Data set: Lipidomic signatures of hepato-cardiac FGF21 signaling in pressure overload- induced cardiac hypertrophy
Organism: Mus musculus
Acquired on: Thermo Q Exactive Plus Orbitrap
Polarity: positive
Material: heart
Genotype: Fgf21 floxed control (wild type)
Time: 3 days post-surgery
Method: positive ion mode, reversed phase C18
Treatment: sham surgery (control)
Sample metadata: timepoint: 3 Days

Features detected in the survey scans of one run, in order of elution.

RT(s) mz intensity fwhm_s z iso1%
492 656.5246 1.1e5 11 1 52
492 364.2321 9.8e4 24 - -
492 889.6628 9.4e4 10 - -
492 460.2683 9.2e4 22 - -
492 402.2842 8.3e4 31 - -
492 818.5666 7.2e4 6 - -
494 852.6573 3.3e5 7 1 54
494 158.1537 1.6e5 69 - -
494 826.5746 1.6e5 7 - -
494 893.6356 1.5e5 12 1 58
494 440.3574 1.4e5 60 - -
494 862.6420 1.1e5 6 - -
494 798.5409 8.2e4 5 - -
494 420.2584 7.3e4 22 - -
494 180.1016 7.1e4 25 - -
495 769.5579 3.6e5 14 - -
495 655.5663 1.6e5 10 1 39
496 833.5691 7.5e4 7 - -
497 892.6532 1.1e6 9 1 53
497 779.6141 4.4e5 7 1 48
497 629.5502 3.7e5 10 1 35
497 390.3099 2.9e5 9 2 65
497 878.6369 2.9e5 3 - -
497 872.5544 2.9e5 5 - -
497 327.0074 9.5e4 5 - -
497 713.8317 7.6e4 6 3 184
498 800.5588 1.4e6 7 1 52
498 732.5567 1.2e6 6 1 45
498 385.2728 6.1e5 14 - -
498 744.5458 3.5e5 7 - -
498 161.1070 1.7e5 9 - -
499 566.2873 2.4e5 12 - -
499 199.1801 2.2e5 120 - -
502 209.0238 4.6e5 6 - -
502 836.3905 4.5e5 8 - -
504 833.6042 1.0e6 12 - -
504 833.8115 9.4e5 9 - -
504 834.9276 5.0e5 9 - -
504 208.5222 3.9e5 12 - -
504 226.1194 3.2e5 11 - -
